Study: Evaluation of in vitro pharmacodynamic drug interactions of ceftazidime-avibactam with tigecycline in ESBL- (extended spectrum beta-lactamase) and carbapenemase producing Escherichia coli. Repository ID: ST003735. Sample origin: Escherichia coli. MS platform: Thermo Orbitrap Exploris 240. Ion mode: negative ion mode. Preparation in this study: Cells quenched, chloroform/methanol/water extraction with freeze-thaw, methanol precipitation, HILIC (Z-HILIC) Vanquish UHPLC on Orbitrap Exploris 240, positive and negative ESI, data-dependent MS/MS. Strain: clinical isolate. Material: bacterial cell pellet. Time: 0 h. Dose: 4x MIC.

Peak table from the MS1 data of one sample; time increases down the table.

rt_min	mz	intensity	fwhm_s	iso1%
1.38	235.121	1.5e5	29	-
1.38	239.096	1.1e5	3	-
1.38	225.111	1.0e5	6	-
1.38	349.169	7.5e4	3	-
1.39	298.156	4.0e5	8	-
1.39	117.929	2.3e5	21	-
1.39	136.991	1.7e5	18	-
1.39	379.253	1.7e5	17	-
1.39	305.216	1.5e5	15	-
1.39	284.969	1.1e5	8	-
1.40	155.002	2.3e6	6	-
1.40	116.929	1.7e6	6	-
1.40	291.200	1.9e5	11	-
1.40	315.254	9.9e4	9	-
1.40	61.982	9.2e4	14	-
1.40	280.998	7.6e4	14	-
1.41	263.129	2.1e5	6	-
1.41	162.983	1.4e5	6	-
1.41	114.934	1.2e5	19	-
1.41	169.124	1.1e5	9	-
1.41	156.999	9.2e4	17	-
1.41	61.988	8.7e4	9	-
1.41	279.111	7.5e4	11	-
1.42	91.030	2.2e6	2	-
1.42	131.036	2.0e6	4	-
1.42	92.025	1.9e6	2	-
1.42	133.052	1.7e6	2	-
1.42	130.041	1.7e6	2	-
1.42	132.057	1.4e6	2	-
1.42	120.057	1.4e6	2	-
1.42	118.041	1.2e6	2	-
1.42	147.068	1.1e6	2	-
1.42	121.052	1.0e6	2	-
1.42	124.052	1.0e6	2	-
1.42	68.014	1.0e6	2	-
1.42	65.999	7.8e5	2	-
1.42	104.026	7.7e5	6	-
1.42	122.036	6.2e5	2	-
1.42	105.046	5.9e5	2	-
1.42	97.041	5.3e5	2	-
1.42	148.052	5.1e5	9	-
1.42	108.020	5.1e5	10	-
1.42	123.056	4.2e5	7	-
1.42	161.083	3.9e5	2	-
1.42	95.025	3.7e5	2	-
1.42	252.100	3.7e5	5	-
1.42	79.030	3.5e5	6	-
1.42	174.079	3.3e5	2	-
1.42	146.073	2.8e5	14	-
1.42	93.009	2.5e5	6	-
1.42	156.057	2.2e5	4	-
1.42	80.025	2.2e5	11	-
1.42	160.052	1.9e5	4	-
1.42	121.029	1.5e5	2	-
1.42	96.009	1.1e5	14	-
1.42	253.121	9.7e4	8	-
1.42	201.078	9.4e4	18	-
1.42	74.025	8.9e4	6	-
1.42	135.057	8.0e4	7	-
1.42	215.105	7.8e4	8	-
1.42	102.064	7.4e4	17	-
1.43	715.003	4.2e5	20	-
1.43	297.244	3.5e5	6	23
1.43	293.186	2.2e5	2	-
1.43	672.957	2.0e5	17	-
1.43	330.156	1.8e5	6	-
1.43	708.501	1.5e5	13	76
1.43	727.510	1.3e5	18	-
1.43	299.149	1.0e5	9	-
1.43	283.137	9.1e4	6	-
1.44	141.017	7.8e5	28	-
1.44	201.113	6.9e5	3	-
1.44	323.169	1.2e5	10	-
1.44	353.217	9.8e4	32	-
1.44	73.295	8.5e4	3	-
1.44	337.185	7.9e4	10	-
1.45	467.141	3.1e5	6	-
1.45	699.478	2.8e5	19	-
1.45	156.001	1.7e5	4	-
1.45	389.164	1.0e5	7	-
1.45	722.012	7.9e4	4	-
1.45	369.302	7.3e4	11	-
1.45	381.232	7.2e4	15	-
1.46	116.929	1.7e6	9	-
1.46	329.153	8.0e5	6	-
1.46	587.359	6.3e5	4	46
1.46	271.228	4.9e5	8	22
1.46	331.150	2.3e5	6	-
1.46	375.180	2.3e5	5	-
1.46	702.999	1.4e5	11	-
1.46	277.184	1.3e5	11	-
1.46	307.159	1.0e5	8	-
1.46	295.228	9.6e4	9	-
1.46	134.895	8.8e4	6	-
1.46	294.066	8.2e4	4	-
1.47	221.155	2.2e6	6	14
1.47	269.212	8.8e5	5	18
1.47	220.146	5.0e5	5	-
1.47	191.108	2.4e5	4	-
1.47	431.211	1.5e5	6	-
1.47	295.137	1.0e5	6	-
1.47	427.186	9.5e4	3	-
1.47	245.140	9.2e4	6	-
1.48	309.170	1.1e6	6	19
1.48	205.160	2.6e5	23	-
1.48	694.988	2.6e5	20	45
1.48	199.134	2.3e5	12	-
1.48	356.172	2.2e5	7	-
1.48	674.971	2.0e5	19	-
1.48	693.980	2.0e5	15	-
1.48	309.153	1.9e5	7	-
1.48	233.155	1.8e5	8	-
1.48	405.204	1.1e5	9	-
1.48	313.239	1.1e5	11	-
1.48	257.212	1.0e5	6	-
1.48	130.059	9.9e4	9	-
1.48	121.029	7.8e4	7	-
1.49	155.002	2.1e6	6	-
1.49	311.187	5.8e5	5	17
1.49	673.964	5.2e5	20	55
1.49	707.996	1.8e5	20	-
1.49	83.058	1.5e5	10	-
1.49	660.956	1.3e5	19	-
1.49	345.102	1.0e5	4	-
1.49	63.993	9.2e4	14	-
1.50	249.113	1.6e6	6	15
1.50	79.944	2.6e5	9	-
1.50	108.057	2.1e5	16	-
1.50	133.992	1.0e5	31	-
1.50	267.197	9.4e4	5	-
1.50	341.270	9.0e4	11	-
1.51	186.079	1.5e6	3	-
1.51	133.052	1.3e6	6	-
1.51	92.025	1.3e6	5	-
1.51	157.052	1.2e6	3	-
1.51	213.090	1.2e6	3	-
1.51	172.063	1.2e6	3	-
1.51	171.068	1.2e6	3	-
1.51	163.063	1.1e6	3	-
1.51	159.068	1.1e6	3	-
1.51	121.052	1.0e6	4	-
1.51	131.036	9.9e5	3	-
1.51	225.090	9.8e5	3	-
1.51	132.057	9.7e5	4	-
1.51	118.041	9.1e5	3	-
1.51	147.068	8.4e5	5	-
1.51	68.014	7.2e5	5	-
1.51	198.079	6.5e5	3	-
1.51	184.063	5.9e5	3	-
1.51	82.041	5.4e5	5	-
1.51	252.100	5.3e5	3	-
1.51	243.197	5.2e5	6	14
1.51	237.090	5.1e5	3	-
1.51	173.083	4.5e5	3	-
1.51	205.073	4.4e5	3	-
1.51	105.046	4.3e5	3	-
1.51	212.094	4.2e5	3	-
1.51	183.068	4.2e5	3	-
1.51	227.105	4.1e5	3	-
1.51	185.084	3.8e5	3	-
1.51	239.105	3.7e5	3	-
1.51	196.063	3.7e5	3	-
1.51	188.094	3.6e5	3	-
1.51	210.079	3.5e5	3	-
1.51	211.074	3.5e5	3	-
1.51	177.078	3.4e5	4	-
1.51	190.074	3.3e5	3	-
1.51	175.063	3.3e5	5	-
1.51	104.026	3.3e5	3	-
1.51	266.116	3.2e5	4	-
1.51	199.074	3.1e5	3	-
1.51	214.074	2.8e5	4	-
1.51	189.078	2.8e5	4	-
1.51	108.020	2.8e5	4	-
1.51	134.060	2.6e5	5	-
1.51	240.100	2.5e5	4	-
1.51	182.047	2.5e5	4	-
1.51	216.089	2.5e5	6	-
1.51	149.047	2.4e5	6	-
1.51	223.074	2.3e5	5	-
1.51	204.089	2.3e5	8	-
1.51	169.052	2.3e5	6	-
1.51	264.100	2.3e5	7	-
1.51	187.063	2.2e5	3	-
1.51	243.100	2.1e5	3	-
1.51	305.127	2.0e5	2	-
1.51	81.046	2.0e5	14	-
1.51	170.047	1.9e5	4	-
1.51	226.085	1.9e5	4	-
1.51	164.047	1.9e5	2	-
1.51	173.047	1.9e5	4	-
1.51	158.073	1.8e5	8	-
1.51	291.111	1.7e5	4	-
1.51	161.047	1.7e5	7	-
1.51	228.089	1.5e5	9	-
1.51	224.094	1.5e5	4	-
1.51	255.100	1.4e5	15	-
1.51	147.031	1.3e5	5	-
1.51	189.090	1.2e5	6	-
1.51	117.020	1.1e5	4	-
